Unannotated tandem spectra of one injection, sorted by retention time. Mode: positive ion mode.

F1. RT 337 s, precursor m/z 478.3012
181.087:18.4
196.111:25.7
199.169:100.0
210.124:16.1
214.122:29.9
270.121:15.3
282.184:45.5
337.271:26.1
338.186:40.6
339.191:17.2
350.249:45.3
354.181:70.8
355.187:24.5
406.246:37.3
422.244:84.1
423.245:18.8
460.287:15.3
478.304:65.2

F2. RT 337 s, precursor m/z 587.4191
89.059:5.1
133.086:4.7
177.111:3.2
199.168:100.0
200.172:15.0
221.136:1.3
265.160:1.3
331.247:1.7
525.361:1.0
569.391:17.1
570.396:5.5
584.280:2.7
587.418:13.7

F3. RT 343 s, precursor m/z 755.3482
131.083:7.3
253.194:6.9
393.238:4.4
412.193:6.5
454.260:4.9
455.239:5.5
515.259:11.4
575.275:9.6
633.324:6.8
635.302:12.5
693.342:23.7
695.335:28.8
696.340:4.6
751.371:4.2
752.400:4.2
753.250:4.4
753.369:75.6
755.349:100.0

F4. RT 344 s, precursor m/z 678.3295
121.064:52.0
122.067:5.9
135.080:3.0
160.074:4.3
176.106:5.2
201.101:3.0
203.117:3.7
294.150:3.5
312.159:4.2
323.174:4.4
337.190:5.2
341.184:11.7
342.186:2.8
355.200:8.5
357.180:100.0
358.184:25.6
359.187:3.7
678.329:50.9

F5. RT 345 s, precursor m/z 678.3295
121.064:42.6
122.067:3.8
135.081:2.8
160.076:2.6
174.090:2.8
176.104:3.6
201.102:2.9
294.148:4.4
312.156:2.9
323.177:5.6
324.185:2.8
337.192:5.3
341.184:9.9
355.203:6.1
357.180:100.0
358.183:21.1
359.189:2.5
678.329:54.9

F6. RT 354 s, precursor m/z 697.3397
145.102:8.8
315.227:5.4
373.236:5.8
455.281:8.2
457.257:12.4
517.291:6.2
575.327:9.6
577.308:13.9
578.304:6.3
635.335:8.3
636.332:6.6
637.320:16.8
638.337:6.5
693.444:15.6
694.345:10.8
694.444:21.6
695.365:46.1
697.343:100.0

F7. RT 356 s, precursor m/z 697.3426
89.059:7.4
177.112:8.4
255.207:8.0
385.176:8.1
457.252:11.4
517.272:10.4
575.315:9.1
577.293:14.8
635.347:15.5
636.348:12.9
637.315:25.5
637.377:8.0
638.318:10.1
639.339:7.2
694.369:7.8
695.318:22.0
695.363:100.0
697.346:92.6

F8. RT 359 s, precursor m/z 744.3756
89.062:21.1
121.064:72.5
160.076:22.6
199.086:33.7
294.154:19.0
337.154:60.6
353.187:92.5
355.165:94.3
363.173:19.8
385.179:48.1
386.179:16.5
518.215:17.0
726.361:28.3
741.378:17.0
741.769:17.2
741.943:15.9
742.445:18.0
744.379:100.0

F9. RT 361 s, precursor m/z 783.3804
117.090:7.1
173.134:8.3
291.226:6.3
483.272:11.6
601.340:9.7
603.308:11.4
661.342:6.6
663.336:9.8
663.431:6.2
721.374:9.5
721.389:9.8
722.373:10.3
723.363:23.8
724.352:7.5
779.384:7.3
780.392:6.0
781.392:100.0
783.379:94.4

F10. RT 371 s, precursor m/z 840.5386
133.085:1.7
227.199:3.4
228.201:3.0
229.205:1.6
639.354:2.2
836.592:2.5
837.508:5.8
837.589:1.3
838.008:4.1
838.504:2.2
840.540:100.0

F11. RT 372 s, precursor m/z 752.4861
133.085:2.0
177.112:1.5
227.200:2.3
228.205:2.0
551.303:2.9
749.450:4.1
749.951:3.5
750.458:2.2
752.486:100.0

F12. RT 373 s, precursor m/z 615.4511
89.059:5.5
133.085:7.0
177.111:3.7
221.137:1.9
227.200:100.0
228.203:15.0
229.206:1.4
265.164:1.0
359.280:1.1
419.227:1.3
597.421:18.9
598.424:6.5
599.427:1.6
615.451:21.4

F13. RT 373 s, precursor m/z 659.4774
89.060:5.7
133.085:7.1
177.111:3.4
221.138:1.5
227.200:100.0
228.204:15.9
229.204:1.4
463.252:2.2
597.422:1.5
641.448:9.5
642.450:3.4
659.477:16.7

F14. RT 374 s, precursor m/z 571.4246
89.059:4.4
133.085:4.5
177.111:2.2
221.137:1.1
227.200:100.0
228.203:15.0
229.206:1.9
359.278:1.0
375.198:1.1
553.395:16.6
554.399:4.9
555.403:1.0
571.424:9.5

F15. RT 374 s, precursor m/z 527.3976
89.059:3.9
133.085:4.1
177.111:2.2
221.138:1.2
227.200:100.0
228.203:14.9
229.205:1.3
509.368:16.6
510.372:5.5
511.373:1.1
527.397:5.7

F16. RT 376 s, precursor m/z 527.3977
89.059:2.9
133.085:4.4
177.112:2.6
221.136:1.4
227.200:100.0
228.203:14.4
229.205:1.7
509.368:18.2
510.372:4.4
511.375:1.0
527.397:5.4

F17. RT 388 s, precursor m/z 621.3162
245.936:31.3
246.919:22.5
254.092:66.3
281.152:31.9
289.943:25.3
323.257:45.1
331.955:25.2
351.961:24.1
393.969:34.9
475.993:22.5
477.988:30.1
534.237:26.8
540.006:79.4
552.249:61.6
553.250:22.4
558.014:28.0
602.302:25.5
621.316:100.0

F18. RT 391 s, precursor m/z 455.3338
77.040:3.5
115.037:8.1
155.179:3.6
174.136:3.6
177.108:3.6
197.185:3.6
217.196:4.0
230.117:4.0
261.235:4.1
275.241:6.8
284.163:3.6
293.179:4.0
295.108:3.6
307.262:4.1
335.255:4.6
453.315:18.8
453.784:8.2
455.332:100.0

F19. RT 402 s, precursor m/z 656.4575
87.044:22.4
89.059:4.2
133.087:6.0
155.099:4.5
161.128:4.1
177.109:9.7
220.128:3.7
227.200:100.0
228.203:20.3
271.225:4.4
341.281:3.3
477.324:6.1
535.336:4.0
537.339:4.4
597.370:3.4
653.362:8.8
653.398:10.8
656.461:65.4

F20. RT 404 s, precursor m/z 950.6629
89.059:16.1
131.067:1.6
133.085:9.1
157.099:2.1
177.110:5.8
211.206:2.3
221.137:1.6
255.231:100.0
256.236:19.9
257.246:3.1
299.254:2.8
727.407:2.0
775.546:1.7
893.504:2.4
933.630:3.0
934.635:3.8
948.620:3.2
950.665:68.4

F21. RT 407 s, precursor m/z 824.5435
255.230:2.4
256.236:2.0
595.330:1.6
820.596:2.3
821.596:1.2
824.543:100.0

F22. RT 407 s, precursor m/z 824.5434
255.230:3.5
256.235:2.8
257.240:1.3
595.330:2.8
820.590:2.1
824.544:100.0

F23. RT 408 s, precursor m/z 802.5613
87.044:1.0
89.059:4.8
133.085:7.6
177.109:5.2
221.140:1.3
255.231:100.0
256.235:17.7
257.239:2.0
265.168:1.1
387.309:2.8
799.499:1.0
802.566:7.0

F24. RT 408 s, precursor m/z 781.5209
779.514:100.0
781.521:10.9

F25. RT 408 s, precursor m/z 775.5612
89.060:5.5
133.086:8.0
177.110:2.6
221.134:1.0
255.231:100.0
256.234:16.9
257.236:2.1
299.255:1.0
551.306:2.1
713.505:1.0
757.532:8.5
758.536:3.9
775.562:39.9

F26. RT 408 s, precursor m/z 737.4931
507.276:1.1
735.488:100.0
737.494:10.5

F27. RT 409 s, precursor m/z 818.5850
89.059:11.1
133.085:7.8
177.111:3.8
221.138:2.0
253.214:1.9
255.231:100.0
256.235:18.9
257.244:1.8
337.285:2.8
517.353:2.0
577.366:2.7
595.330:1.9
757.437:3.5
758.433:1.7
801.560:4.8
802.557:1.8
816.563:1.8
818.586:59.7

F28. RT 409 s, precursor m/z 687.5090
89.059:4.9
133.085:6.9
177.111:2.5
255.231:100.0
256.234:17.7
257.238:1.7
463.251:2.9
669.478:9.6
670.484:3.4
687.509:19.2

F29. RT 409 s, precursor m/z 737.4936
507.277:1.6
735.488:100.0
737.494:10.9

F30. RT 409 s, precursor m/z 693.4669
463.251:1.3
691.461:100.0
693.467:10.0

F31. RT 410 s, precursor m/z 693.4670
463.251:1.1
691.461:100.0
693.466:10.3

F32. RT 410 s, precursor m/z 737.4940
507.277:1.3
735.487:100.0
737.492:10.8

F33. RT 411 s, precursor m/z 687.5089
89.059:3.8
133.085:5.2
177.111:3.0
255.231:100.0
256.235:16.9
257.236:1.9
463.250:2.7
669.478:15.0
670.483:4.9
671.485:1.7
687.509:32.4

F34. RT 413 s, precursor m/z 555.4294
89.059:2.6
133.085:3.3
177.112:1.6
255.231:100.0
256.235:16.5
257.237:1.9
331.172:1.1
537.400:16.2
538.403:5.2
539.404:1.4
555.429:7.6

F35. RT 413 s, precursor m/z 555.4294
89.059:3.0
133.085:3.7
177.110:1.8
255.231:100.0
256.234:17.8
257.236:2.0
537.399:22.7
538.402:6.9
539.404:1.5
555.428:10.3

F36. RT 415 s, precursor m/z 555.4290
89.060:3.0
133.085:3.1
177.111:1.2
255.231:100.0
256.234:17.0
257.238:2.4
331.176:1.1
537.399:16.0
538.405:5.8
553.339:1.0
555.428:7.0

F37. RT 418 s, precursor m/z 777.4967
133.085:2.0
171.137:12.0
172.139:2.4
339.307:0.9
541.345:1.5
601.372:1.1
633.383:2.3
639.405:1.1
659.416:0.9
661.393:1.1
720.445:0.8
721.412:3.3
773.490:0.9
773.549:5.2
774.554:2.5
775.483:1.1
775.980:0.8
777.500:100.0

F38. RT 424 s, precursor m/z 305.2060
95.084:8.0
107.035:8.8
121.063:5.9
137.063:9.6
147.044:8.0
151.038:21.3
160.085:6.4
165.053:12.2
173.127:7.2
189.088:7.4
215.103:6.9
232.146:8.2
244.119:6.1
249.148:100.0
250.153:16.2
254.104:6.6
303.322:8.5
305.210:24.7

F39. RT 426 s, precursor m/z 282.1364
112.997:6.7
144.082:10.2
215.108:11.4
216.113:8.7
219.092:9.4
222.118:17.4
230.128:7.1
231.121:23.6
234.114:7.6
241.123:30.5
242.126:23.4
243.118:38.7
250.136:7.3
252.125:100.0
253.124:9.1
264.045:7.1
264.129:41.2
282.137:92.2

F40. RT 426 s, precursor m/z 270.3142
108.085:54.8
111.082:90.4
124.076:64.3
209.108:100.0
226.757:83.3

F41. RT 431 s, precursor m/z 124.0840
83.058:4.3
124.085:100.0

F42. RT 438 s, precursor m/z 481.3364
89.059:25.5
107.069:3.2
124.037:2.7
124.082:4.6
131.069:2.2
133.085:27.6
134.088:4.2
155.098:2.0
177.112:12.9
195.128:2.2
221.141:9.3
239.240:2.0
265.169:3.5
283.262:100.0
284.267:12.8
285.275:2.3
371.222:2.2
479.329:3.1

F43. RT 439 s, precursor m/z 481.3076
81.070:2.4
87.044:2.7
89.059:14.5
90.061:1.9
95.087:1.9
133.085:19.7
134.089:2.2
168.117:1.7
173.946:1.7
177.111:11.2
199.122:2.0
239.234:4.9
243.155:2.0
283.263:100.0
284.266:19.3
298.173:2.1
363.318:1.7
481.306:82.0

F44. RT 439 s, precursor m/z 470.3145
89.058:15.0
95.084:5.5
133.085:5.6
139.116:3.6
140.145:3.6
166.090:8.2
189.108:5.5
206.201:3.5
210.120:4.4
239.230:9.6
283.261:100.0
284.266:22.0
333.202:6.7
457.267:5.0
467.253:4.1
467.283:4.8
467.537:5.8
470.318:37.8

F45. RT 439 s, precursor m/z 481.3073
89.059:8.6
90.066:0.8
113.132:1.0
133.086:8.0
134.088:0.9
137.137:1.3
155.098:1.3
175.094:0.8
177.111:8.0
221.139:2.7
239.238:3.2
243.154:1.0
283.176:0.9
283.262:53.9
284.266:7.4
285.269:1.5
479.340:1.8
481.306:100.0

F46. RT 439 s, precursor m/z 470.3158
81.070:2.8
85.102:3.3
89.057:6.7
109.100:4.1
121.100:4.1
133.086:4.1
137.131:3.8
177.110:3.3
239.235:5.6
281.257:2.5
283.263:100.0
284.265:24.2
285.270:3.3
333.185:3.6
377.216:2.7
386.188:2.6
401.202:3.6
470.316:20.9

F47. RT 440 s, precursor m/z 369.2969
83.086:5.3
123.115:5.8
133.099:5.5
147.116:4.8
151.149:7.5
159.120:8.2
161.125:5.1
222.194:4.6
243.220:8.7
253.087:5.5
307.272:13.3
309.266:5.1
310.276:4.3
354.110:5.5
367.289:4.1
369.293:100.0

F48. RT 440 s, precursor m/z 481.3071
81.071:0.9
89.060:3.2
133.084:6.1
151.147:0.8
155.093:0.7
177.111:2.1
188.100:0.8
210.121:1.2
221.141:1.2
239.239:2.4
240.242:1.2
254.141:0.9
283.185:0.9
283.262:29.0
284.268:8.3
478.831:1.2
479.334:4.0
481.308:100.0

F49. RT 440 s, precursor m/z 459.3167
83.087:2.9
85.101:3.2
87.044:2.5
89.060:18.2
96.087:2.4
123.116:4.7
133.084:14.1
134.095:2.4
137.134:2.3
177.111:14.8
199.168:3.1
221.135:4.6
239.234:5.6
265.167:3.9
283.262:100.0
284.267:19.1
285.268:4.4
457.349:4.3

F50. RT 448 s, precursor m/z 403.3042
89.058:2.1
95.084:1.4
111.115:2.1
119.030:2.5
119.069:2.2
120.080:18.1
121.066:5.0
121.090:2.4
151.070:1.6
166.084:23.0
222.026:1.6
233.049:1.3
239.233:1.5
283.262:100.0
284.263:30.5
285.269:2.5
286.267:1.8
371.736:1.7

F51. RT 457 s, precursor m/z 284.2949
85.102:5.9
95.085:3.3
111.080:6.1
121.094:4.5
133.083:7.5
153.128:4.9
157.119:4.3
181.159:4.3
185.154:4.9
195.155:3.5
227.764:5.3
265.246:5.9
266.248:4.3
284.296:100.0

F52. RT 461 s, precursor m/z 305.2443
80.047:82.8
135.088:86.2
149.133:65.5
265.250:72.4
266.252:65.5
303.143:69.0
303.257:100.0
303.299:79.3

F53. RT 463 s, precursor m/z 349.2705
144.081:6.1
149.132:3.7
151.146:4.9
161.120:4.7
177.162:3.3
251.071:3.8
258.936:5.1
263.133:3.7
303.073:3.8
349.271:100.0

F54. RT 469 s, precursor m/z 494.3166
89.059:42.9
117.096:18.0
134.087:16.5
171.136:100.0
175.143:13.4
199.169:56.7
227.201:18.0
251.158:19.9
273.267:12.6
297.278:98.8
298.273:30.6
311.294:92.7
312.302:37.5
365.239:17.6
475.361:13.8
491.357:18.0
492.422:13.0
494.311:79.7

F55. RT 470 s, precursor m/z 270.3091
85.101:96.0
109.099:68.0
121.099:76.0
125.093:64.0
127.148:84.0
239.069:100.0

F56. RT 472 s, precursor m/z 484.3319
89.060:5.0
90.886:2.9
109.100:3.7
115.111:3.0
133.086:8.8
166.091:3.9
171.136:2.9
173.151:3.7
177.111:8.5
221.140:4.9
233.173:3.0
267.271:11.9
273.165:3.1
311.294:100.0
312.296:26.9
481.556:3.1
482.268:3.0
482.407:3.7

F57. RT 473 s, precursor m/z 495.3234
87.044:1.9
89.059:6.3
90.063:1.0
131.069:1.1
133.085:14.8
177.110:8.9
188.104:1.4
221.136:2.2
267.268:2.7
309.280:1.0
311.296:38.1
312.297:13.2
315.301:1.1
459.292:1.2
481.264:1.2
484.827:1.5
493.347:1.4
495.324:100.0

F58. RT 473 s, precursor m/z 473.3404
85.100:2.1
87.043:4.1
89.061:12.3
95.083:5.6
117.089:11.9
133.084:25.0
134.086:3.2
175.100:3.5
177.112:17.5
178.117:5.2
221.138:3.9
227.195:2.1
267.267:2.5
311.292:100.0
312.298:19.5
313.294:2.3
324.323:2.3
363.171:2.2

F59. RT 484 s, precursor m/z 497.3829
95.081:5.5
97.095:5.3
98.986:12.6
125.891:6.2
155.141:4.9
163.147:4.9
257.231:6.2
284.069:5.1
295.200:5.1
299.055:4.9
316.260:4.8
336.355:6.6
342.233:5.7
360.737:5.3
415.262:5.3
439.371:5.9
494.564:100.0
495.571:62.2

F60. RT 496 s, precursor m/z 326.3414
111.114:5.7
131.080:4.0
135.119:5.3
137.134:4.4
185.130:5.5
201.163:5.0
247.226:4.0
269.130:4.6
284.297:13.0
285.293:5.5
286.972:4.4
324.192:6.5
324.270:3.6
324.332:20.2
324.760:3.4
326.345:100.0

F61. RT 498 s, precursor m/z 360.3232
83.081:10.3
93.073:4.7
98.061:8.9
131.047:3.4
167.073:4.9
180.177:7.1
194.155:8.1
289.259:5.1
314.028:5.1
330.205:4.3
343.341:4.9
358.328:5.1
358.359:10.5
358.385:13.8
360.326:100.0

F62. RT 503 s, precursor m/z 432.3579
98.983:59.7
123.118:10.0
151.074:37.8
152.082:28.8
153.086:10.2
163.113:9.2
164.083:30.3
189.091:26.9
190.094:16.5
191.106:100.0
192.110:14.0
203.107:8.8
205.115:8.1
217.122:14.2
233.235:9.0
414.346:16.9
429.376:7.7
432.359:94.4

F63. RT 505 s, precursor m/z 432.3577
98.983:35.1
135.087:8.3
135.822:6.7
151.075:39.7
152.081:9.1
164.084:33.1
165.089:8.7
165.161:8.7
166.094:7.3
189.087:10.2
191.106:100.0
192.111:30.6
197.013:7.3
203.179:7.3
267.173:8.9
325.310:13.9
430.369:7.3
432.359:90.2

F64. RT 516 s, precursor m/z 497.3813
98.985:6.0
99.113:2.3
111.115:2.7
116.996:2.8
160.072:3.4
163.152:1.9
165.095:2.9
165.158:2.4
173.020:2.8
179.144:2.1
317.321:1.9
378.386:2.4
433.343:3.3
494.564:65.6
495.230:2.1
495.379:1.9
495.570:43.9
497.381:100.0

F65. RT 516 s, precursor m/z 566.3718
89.059:3.9
131.075:3.4
199.171:4.6
207.178:3.8
227.198:22.2
255.231:3.6
282.281:6.0
283.271:4.5
300.306:5.2
309.192:4.7
310.303:3.3
318.976:3.1
328.342:3.9
341.200:3.3
426.432:3.3
563.395:4.7
563.888:7.8
566.372:100.0

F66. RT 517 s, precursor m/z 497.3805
98.985:5.4
111.116:3.0
116.997:2.5
125.132:2.6
139.144:2.5
155.005:2.5
159.089:2.4
178.108:2.2
199.164:2.2
229.048:3.2
255.238:3.8
359.361:3.3
437.230:2.5
457.347:2.5
494.565:100.0
495.359:3.2
495.569:61.3
497.377:32.9

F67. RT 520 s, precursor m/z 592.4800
101.096:3.4
115.077:3.2
115.112:4.8
117.055:7.0
117.091:10.2
173.156:5.1
175.133:5.0
199.169:84.2
200.173:15.9
227.200:100.0
228.205:18.6
233.171:3.9
291.215:3.2
310.309:6.5
311.289:3.1
575.445:5.0
589.399:4.3
592.481:52.7

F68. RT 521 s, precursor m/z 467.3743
81.073:4.6
85.097:4.1
95.086:5.1
109.099:4.3
126.016:6.5
128.018:4.8
147.111:4.1
154.957:4.4
162.126:5.1
171.121:5.9
227.197:5.9
271.205:4.6
299.276:4.8
305.284:4.1
345.359:4.6
407.348:6.2
465.208:4.1
467.369:100.0

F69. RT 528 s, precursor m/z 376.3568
110.058:9.1
117.142:15.9
124.096:9.1
140.106:7.5
152.103:8.4
167.121:7.8
195.119:5.8
205.093:8.1
227.201:5.5
279.216:7.8
376.361:100.0

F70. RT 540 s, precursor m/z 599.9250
87.045:41.8
175.133:20.9
181.123:20.2
200.121:22.4
206.141:26.9
227.196:100.0
243.139:24.6
255.154:20.9
255.229:57.5
270.313:20.9
281.185:37.3
284.261:23.9
298.274:25.4
303.176:20.9
308.263:20.9
308.295:22.4
470.384:21.6
597.461:44.8

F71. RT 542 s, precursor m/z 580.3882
117.090:4.7
152.012:4.1
176.042:5.1
217.120:5.8
227.196:7.3
245.113:4.4
255.233:7.2
280.227:7.0
282.281:7.4
283.278:4.8
285.304:3.8
295.228:4.6
301.181:7.7
310.308:4.1
323.314:5.8
324.297:5.9
578.404:5.0
580.389:100.0

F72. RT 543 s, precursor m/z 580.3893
81.029:10.2
117.088:9.9
227.195:8.9
255.233:8.4
256.232:9.3
266.298:8.2
279.234:11.9
283.262:10.6
283.281:9.1
295.225:14.5
296.252:9.9
310.315:13.0
380.257:8.2
401.416:11.9
564.540:20.1
577.394:8.9
578.419:14.9
580.387:100.0

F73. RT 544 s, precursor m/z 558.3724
123.094:10.5
124.086:25.1
175.130:6.2
199.177:10.3
227.199:8.8
255.233:6.1
262.246:9.5
264.266:6.4
375.386:5.5
435.355:5.6
447.275:8.0
503.350:7.0
524.477:5.3
542.498:7.6
555.383:6.4
555.428:6.8
556.606:6.8
558.375:100.0

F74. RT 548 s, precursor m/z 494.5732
89.058:4.2
98.983:100.0
111.115:4.8
116.992:19.6
139.150:4.7
145.079:5.0
201.030:4.2
242.282:7.8
267.171:17.7
331.207:4.7
383.262:4.4
435.359:20.7
436.304:5.0
436.376:5.0
448.224:4.7
485.851:4.0
491.527:4.2
492.368:4.5

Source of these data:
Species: Homo sapiens
Instrument: maXis
Study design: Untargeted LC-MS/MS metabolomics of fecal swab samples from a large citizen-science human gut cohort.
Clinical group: healthy
Extract: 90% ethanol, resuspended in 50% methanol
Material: feces
Study: AmericanGut3K dataset
